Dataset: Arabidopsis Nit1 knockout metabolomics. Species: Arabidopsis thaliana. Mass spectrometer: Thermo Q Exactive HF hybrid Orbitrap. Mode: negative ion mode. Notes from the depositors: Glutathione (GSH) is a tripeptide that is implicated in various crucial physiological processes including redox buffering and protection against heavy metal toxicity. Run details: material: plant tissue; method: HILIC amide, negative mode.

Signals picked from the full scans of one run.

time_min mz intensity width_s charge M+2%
2.31 62.3974 8.2e5 7 - -
2.31 326.1096 5.7e5 2 - -
2.33 301.1194 4.1e5 3 - -
2.33 273.0074 3.5e5 2 - -
2.36 448.1102 1.7e6 12 - -
2.36 61.3981 9.5e5 9 - -
2.36 364.1153 7.3e5 4 - -
2.36 288.0549 4.6e5 3 - -
2.36 265.9121 1.3e6 9 - -
2.36 254.0154 4.9e5 4 - -
2.36 500.1415 4.3e5 3 - -
2.36 381.0829 3.8e5 6 - -
2.39 304.0789 3.3e6 5 1 -
2.39 293.1666 8.4e5 2 - -
2.39 162.9129 7.7e5 3 - -
2.39 449.1137 3.9e5 4 - -
2.40 263.0159 1.6e6 17 - -
2.40 282.9024 7.5e5 5 - -
2.40 308.0094 5.9e5 3 - -
2.42 182.0451 1.4e6 11 - -
2.42 434.1416 7.6e5 2 - -
2.42 116.9274 6.0e5 2 - -
2.43 424.1366 2.0e6 5 1 -
2.43 61.7254 6.6e5 4 - -
2.43 62.2499 6.4e5 5 - -
2.45 482.1414 4.4e5 2 - -
2.46 61.7258 6.6e5 4 - -
2.50 175.0240 5.0e5 3 - -
2.50 162.9129 6.1e5 2 - -
2.51 61.3989 1.0e6 2 - -
2.51 62.5832 9.2e5 2 - -
2.53 62.3978 8.6e5 2 - -
2.53 346.0782 1.2e6 4 - -
2.53 432.1548 7.5e5 4 - -
2.53 242.8992 4.3e5 7 - -
2.56 431.1928 2.6e5 3 - -
2.57 415.0999 1.7e6 4 - -
2.58 62.5877 1.6e6 7 - -
2.61 195.0518 9.8e5 3 - -
2.61 197.9057 4.1e5 14 - -
2.62 432.1877 2.4e6 4 1 -
2.62 420.1516 1.2e6 6 - -
2.62 303.8870 8.6e5 7 - -
2.63 61.3950 1.8e6 7 - -
2.66 425.0691 1.3e6 8 - -
2.66 446.1669 8.9e5 7 - -
2.66 131.0338 3.3e5 2 - -
2.66 852.2597 2.5e5 3 - -
2.67 362.0734 8.4e5 3 - -
2.70 62.5872 1.8e6 11 - -
2.71 110.9746 8.0e5 3 - -
2.73 62.5879 1.4e6 2 - -
2.74 193.9101 5.8e5 8 - -
2.74 242.8995 5.2e5 4 - -
2.75 62.1212 2.7e6 3 - -
2.76 396.1052 1.3e6 5 - -
2.78 62.5873 2.0e6 9 - -
2.78 149.9121 7.5e5 3 - -
2.78 449.1865 6.0e5 7 - -
2.78 254.0154 2.9e5 4 - -
2.78 61.5902 2.9e5 4 - -
2.78 173.0084 2.6e5 6 - -
2.79 61.3950 2.0e6 12 - -
2.79 381.0833 2.5e5 5 - -
2.83 324.0574 2.8e6 11 - -
2.87 103.9190 1.7e6 7 - -
2.87 159.9184 2.6e5 5 - -
2.87 175.0240 3.1e6 7 - -
2.87 128.0342 2.5e6 15 - -
2.87 217.0351 1.0e6 2 - -
2.87 415.0492 9.0e5 6 - -
2.87 197.9060 5.6e5 4 - -
2.87 242.8993 3.2e5 5 - -
2.88 337.1297 7.3e5 4 - -
2.88 115.9195 6.0e5 7 - -
2.89 241.9108 3.7e6 4 - -
2.89 265.9122 1.3e6 7 - -
2.89 425.0691 1.1e6 6 - -
2.89 362.0735 7.3e5 3 - -
2.89 100.9324 7.7e5 4 - -
2.89 116.9274 7.1e5 6 - -
2.89 215.0922 6.0e5 3 - -
2.89 286.8968 3.3e5 14 - -
2.91 240.9019 2.5e6 18 - -
2.91 269.9066 2.5e6 4 - -
2.91 282.9024 7.6e5 3 - -
2.91 290.0633 7.0e5 4 - -
2.91 182.0452 6.8e5 2 - -
2.91 162.9129 6.7e5 5 - -
2.92 239.9035 1.6e6 49 - -
2.92 200.0196 6.6e5 6 - -
2.93 212.0748 8.5e5 7 - -
2.93 62.3876 3.1e5 11 - -
2.97 385.1143 2.5e6 5 1 -
2.97 112.0273 1.7e6 3 - -
2.98 112.0296 5.8e5 9 - -
3.00 61.3954 1.9e6 4 - -
3.01 193.9101 3.5e5 4 - -
3.01 451.2019 1.1e6 8 - -
3.03 241.9105 4.0e6 8 - -
3.03 240.9019 2.0e6 12 - -
3.03 162.9128 6.7e5 2 - -
3.03 247.8924 5.7e5 6 - -
3.03 115.9195 2.8e5 6 - -
3.04 642.2052 7.0e5 5 - -
3.06 62.5875 2.3e6 12 - -
3.06 337.1297 7.9e5 3 - -
3.06 362.0734 6.3e5 3 - -
3.06 61.5903 3.4e5 3 - -
3.07 265.9121 1.0e6 6 - -
3.07 446.1672 6.3e5 2 - -
3.10 269.9067 2.2e6 5 - -
3.11 240.0359 1.2e6 3 - -
3.12 560.2746 9.3e5 2 - -
3.14 61.3950 2.2e6 16 - -
3.18 203.0192 7.4e5 2 - -
3.20 164.9372 2.7e5 6 - -
3.21 124.9829 3.4e6 34 - -
3.21 211.0244 3.3e6 6 - -
3.21 103.9190 2.0e6 4 - -
3.21 239.9035 2.0e6 4 - -
3.21 269.9065 1.8e6 3 - -
3.21 175.0241 1.7e6 3 - -
3.21 265.9121 1.6e6 3 - -
3.21 149.9122 9.5e5 4 - -
3.21 263.0158 8.8e5 4 - -
3.21 116.9274 6.8e5 3 - -
3.21 407.1350 3.0e5 4 - -
3.23 303.8869 8.9e5 3 - -
3.23 188.9033 7.5e5 3 - -
3.23 415.0494 3.7e5 2 - -
3.24 282.9023 9.5e5 4 - -
3.24 62.1212 3.2e6 4 - -
3.26 62.5878 2.2e6 7 - -
3.27 61.8528 3.4e6 6 - -
3.30 241.9106 3.8e6 6 - -
3.30 269.9066 1.7e6 4 - -
3.30 334.0109 6.6e5 5 - -
3.32 450.1991 4.2e6 7 1 -
3.32 230.0127 2.6e6 4 - -
3.32 219.1064 9.2e5 4 - -
3.32 162.9130 6.8e5 4 - -
3.32 247.8921 3.6e5 6 - -
3.32 254.0155 3.5e5 3 - -
3.34 62.3875 3.6e5 3 - -
3.39 61.3951 2.3e6 13 - -
3.39 62.5872 2.3e6 8 - -
3.39 112.0274 6.6e5 5 - -
3.39 62.3875 5.7e5 8 - -
3.40 193.9100 6.6e5 6 - -
3.40 353.0872 3.2e5 3 - -
3.42 451.2022 3.5e5 3 - -
3.42 385.1143 8.7e5 7 - -
3.42 63.9922 3.3e5 3 - -
3.44 62.5878 2.3e6 6 - -
3.44 223.0358 9.4e5 2 - -
3.44 200.0195 3.1e5 5 - -
3.45 280.0465 9.3e5 3 - -
3.45 61.5790 8.2e5 11 - -
3.45 164.9372 4.3e5 14 - -
3.46 303.8870 2.5e6 5 - -
3.46 305.1148 7.9e5 2 - -
3.47 240.9019 2.7e6 4 - -
3.47 282.9023 7.6e5 6 - -
3.48 213.9162 2.9e6 9 - -
3.48 269.9066 1.8e6 4 - -
3.48 186.9051 1.7e6 4 - -
3.48 197.9058 1.2e6 4 - -
3.48 116.9274 8.8e5 4 - -
3.48 188.9033 3.7e5 8 - -
3.50 61.3955 2.2e6 7 - -
3.51 247.9475 3.6e6 65 - -
3.52 269.9066 2.9e6 1 - -
3.52 103.9190 2.5e6 2 - -
3.52 256.0464 2.4e6 2 - -
3.52 265.9122 1.2e6 2 - -
3.52 149.9122 8.4e5 6 - -
3.52 115.9196 7.4e5 5 - -
3.52 242.8993 4.3e5 6 - -
3.52 265.8957 2.4e6 1 - -
3.52 252.0876 1.7e6 1 - -
3.52 289.0203 1.5e6 2 - -
3.52 281.0992 1.1e6 5 - -
3.52 247.8922 7.4e5 2 - -
3.53 309.1012 3.1e6 2 - -
3.53 315.0724 3.1e6 2 - -
3.53 100.0028 3.0e6 2 - -
3.53 122.9746 2.4e6 2 - -
3.53 238.0720 2.2e6 1 - -
3.53 281.0701 2.1e6 2 - -
3.53 815.4999 1.7e6 2 - -
3.53 200.0196 1.3e6 2 - -
3.53 149.9857 1.3e6 2 - -
3.53 295.0859 1.2e6 2 - -
3.53 127.0025 6.7e5 2 - -
3.53 76.7712 6.6e5 1 - -
3.53 138.0187 6.5e5 1 - -
3.53 520.1855 5.8e5 1 - -
3.53 183.0290 5.5e5 1 - -
3.53 240.0003 5.5e5 1 - -
3.54 115.0025 8.8e5 2 - -
3.54 263.0159 1.4e6 9 1 -
3.54 134.8936 9.6e5 2 - -
3.54 87.0075 5.9e5 6 - -
3.55 214.8796 2.3e6 9 - -
3.55 100.9324 1.8e6 3 - -
3.55 216.8765 7.3e5 8 - -
3.56 91.0024 1.7e6 1 - -
3.56 132.8667 8.2e5 2 - -
3.56 144.9224 5.2e5 40 - -
3.56 224.8266 4.8e5 7 - -
3.56 222.8296 4.6e5 8 - -
3.56 168.8862 3.6e5 7 - -
3.56 117.0182 3.4e5 16 - -
3.56 136.8906 2.7e5 9 - -
3.57 115.0025 1.0e6 2 1 -
3.58 197.8074 2.7e6 22 - -
3.58 195.8103 2.1e6 23 - -
3.58 91.0024 1.9e6 6 - -
3.58 385.1142 1.7e6 14 - -
3.58 199.8045 1.2e6 23 - -
3.58 132.8668 8.3e5 3 - -
3.58 421.1639 6.3e5 7 1 30
3.58 741.4732 5.6e5 5 1 -
3.58 397.1466 3.8e5 7 - -
3.58 464.1777 3.4e5 9 - -
3.58 509.1705 3.1e5 5 1 -
3.58 422.1310 3.0e5 8 1 -
3.58 105.0181 2.8e5 16 - -
3.58 295.1035 2.5e5 8 - -
3.59 133.0495 3.5e5 6 - -
3.61 149.0446 3.3e5 9 - -
3.61 386.1175 2.8e5 13 - -
3.62 221.0452 3.1e6 6 1 -
3.62 218.1031 5.9e5 15 - -
3.62 636.1341 3.3e5 5 1 -
3.62 605.2396 2.9e5 12 - -
3.65 243.9680 3.9e5 18 - -
3.65 152.0344 6.9e5 14 1 -
3.65 161.0810 4.7e5 22 - -
3.65 187.0413 3.3e5 14 - -
3.66 322.0934 3.2e6 8 1 2
3.66 385.0895 1.4e6 7 1 3
3.66 203.9968 5.3e5 8 1 -
3.66 352.1042 2.7e5 9 1 -
3.66 198.0766 2.6e5 7 - -
3.70 100.0028 2.2e6 19 - -
3.70 91.0024 1.6e6 8 1 -
3.71 115.9195 3.7e5 7 - -
3.72 433.2086 1.5e6 13 1 4
3.72 128.0090 1.2e6 3 - -
3.72 389.0649 5.3e5 7 1 35
3.72 399.0935 3.2e6 8 1 3
3.72 280.0464 3.0e6 5 1 2
3.72 192.0330 1.1e6 8 - -
3.72 132.8668 8.8e5 4 - -
3.72 191.0343 6.1e5 8 1 -
3.72 99.0075 5.9e5 12 - -
3.72 417.0872 3.6e5 13 1 -
3.72 116.9274 3.1e5 15 - -
3.72 343.0420 2.5e5 5 1 -
3.73 115.0196 3.4e5 17 - -
3.73 319.9962 2.5e5 8 - -
3.76 122.9746 1.2e6 14 - -
3.76 159.0290 7.3e5 12 - -
3.76 108.9754 6.4e5 2 - -
3.76 91.0024 1.8e6 4 - -
3.76 128.0091 1.4e6 4 1 -
3.76 388.0347 3.9e5 6 1 -
3.76 61.9957 3.8e5 3 - -
3.76 461.0766 3.7e5 4 1 -
3.82 128.0091 1.4e6 3 - -
3.83 493.1754 3.9e6 5 1 3
3.83 100.9324 1.7e6 5 - -
3.83 91.0024 1.6e6 2 - -
3.83 344.0989 1.1e6 10 1 -
3.83 142.9976 1.1e6 17 - -
3.83 252.9249 8.7e5 4 - -
3.83 236.9508 8.1e5 4 - -
3.83 299.0080 8.0e5 6 - -
3.83 405.1405 5.9e5 10 1 -
3.83 134.8936 5.6e5 10 - -
3.83 191.9578 4.8e5 9 - -
3.83 207.9319 4.4e5 10 - -
3.83 439.0920 3.2e5 4 1 -
3.83 79.9559 3.0e5 7 - -
3.83 224.0561 2.9e5 9 - -
3.83 171.9461 2.9e5 19 - -
3.83 107.9790 2.9e5 7 - -
3.83 308.0084 2.7e5 7 - -
3.83 509.1702 2.7e5 7 1 -
3.83 201.8016 2.7e5 24 - -
3.86 431.1925 3.4e6 7 1 -
3.86 147.0653 1.9e6 5 - -
3.86 309.1193 5.3e5 9 1 -
3.86 119.0224 3.5e5 2 - -
3.87 117.0413 4.1e5 2 - -
3.88 119.0224 1.3e6 3 - -
3.89 122.0236 4.8e5 8 - -
3.90 91.0024 1.9e6 8 - -
3.90 72.9918 2.9e6 2 - -
3.90 339.1087 2.6e5 10 1 -
3.91 117.0097 2.6e5 6 - -
3.92 117.0127 1.1e6 5 - -
3.92 117.0110 3.5e5 6 - -
3.93 119.0224 1.5e6 3 1 -
3.94 216.9441 8.5e5 7 - -
3.94 201.9964 4.9e5 8 - -
3.95 448.1828 4.0e6 9 1 4
3.95 72.9918 3.9e6 4 - -
3.95 100.0028 2.0e6 11 - -
3.95 122.9746 1.9e6 4 - -
3.95 421.1639 1.6e6 4 1 28
3.95 132.8668 1.3e6 12 - -
3.95 273.0021 8.6e5 5 1 -
3.95 503.2141 8.4e5 5 1 -
3.95 128.9311 7.9e5 7 - -
3.95 277.8610 7.6e5 7 - -
3.95 279.8580 7.4e5 6 - -
3.95 309.0466 7.4e5 6 1 -
3.95 257.0280 6.9e5 6 1 -
3.95 464.1776 6.8e5 9 - -
3.95 149.0446 4.7e5 8 - -
3.95 378.1127 4.3e5 7 1 -
3.95 217.9705 4.1e5 9 - -
3.95 205.0172 3.0e5 9 - -
3.95 133.0132 2.9e5 32 - -
3.96 176.0379 2.7e5 12 - -
3.96 235.9184 2.7e5 8 - -
3.97 99.0076 4.2e6 3 - -
3.97 116.6713 3.1e5 3 - -
3.97 117.3665 2.9e5 3 - -
3.98 253.0929 3.4e6 8 1 -
3.98 377.1092 2.4e6 7 - -
3.98 100.9324 1.4e6 6 - -
3.98 394.0993 9.0e5 7 - -
3.98 217.0713 3.7e5 6 - -
3.98 113.0233 3.3e5 11 - -
3.99 189.0763 4.9e5 7 - -
4.00 116.9961 7.9e5 2 - -
4.00 240.0360 5.9e5 8 - -
4.00 367.0802 4.9e5 6 1 32
4.00 331.1038 2.7e5 7 - -
4.01 72.9918 2.8e6 3 - -
4.01 117.0403 6.9e5 3 - -
4.01 213.0168 5.9e5 8 - -
4.02 91.0024 1.8e6 5 - -
4.02 101.0232 4.5e5 30 - -
4.02 71.0125 4.4e5 35 - -
4.02 135.0652 4.2e5 2 - -
4.03 147.0653 2.6e6 9 - -
4.03 118.0215 2.5e6 2 - -
4.03 167.0454 8.6e5 7 1 -
4.03 447.1876 2.7e5 25 - -
4.04 115.9196 4.3e5 29 - -
4.04 148.0606 2.8e5 6 - -
4.04 100.9324 1.6e6 8 - -
4.04 171.0291 4.1e5 7 - -
4.05 181.0711 3.3e6 6 1 -
4.05 135.0652 5.6e5 5 - -
4.06 72.9918 2.6e6 7 - -
4.06 146.9650 1.0e6 15 - -
4.06 162.9390 5.9e5 17 - -
4.06 173.0448 4.9e5 22 - -
4.06 171.0422 3.7e5 5 - -
4.07 147.0653 3.2e6 14 - -
4.07 385.0894 1.0e6 8 - -
4.07 364.0890 9.1e5 10 - -
4.07 231.9315 6.5e5 40 - -
4.07 226.1082 6.3e5 15 - -
4.07 323.0969 6.3e5 6 - -
4.07 450.1621 6.2e5 14 - -
4.07 175.0604 5.4e5 22 - -
4.07 255.8222 3.2e5 10 - -
4.07 433.2092 3.0e5 12 1 -
4.07 257.8193 3.0e5 10 - -
4.07 145.0496 2.9e5 9 - -
4.08 100.0028 1.5e6 3 - -
4.10 322.0934 3.7e6 6 - -
4.10 187.8604 1.4e6 39 - -
4.10 132.8668 1.2e6 12 - -
4.10 133.0495 8.7e5 4 - -
4.10 186.1129 4.2e5 15 1 -
4.11 347.0987 3.3e6 11 1 3
4.11 337.0698 5.1e5 11 1 61
4.11 352.1040 4.6e5 7 1 -
4.11 301.0932 2.5e5 9 - -
4.12 387.1664 2.4e6 12 1 -
4.12 160.8411 6.2e5 20 - -
4.12 162.8382 5.5e5 21 - -
4.12 335.0733 3.8e5 6 1 -
4.12 100.9324 1.3e6 2 - -
4.12 103.0025 1.2e6 2 - -
4.12 189.8574 8.9e5 39 - -
4.12 350.0373 3.9e5 8 - -
4.15 71.0125 5.2e5 2 - -
4.15 190.9278 3.0e5 17 - -
4.16 377.1009 3.6e6 6 1 31
4.16 404.1200 3.0e6 6 1 3
4.16 287.0411 1.8e6 11 1 2
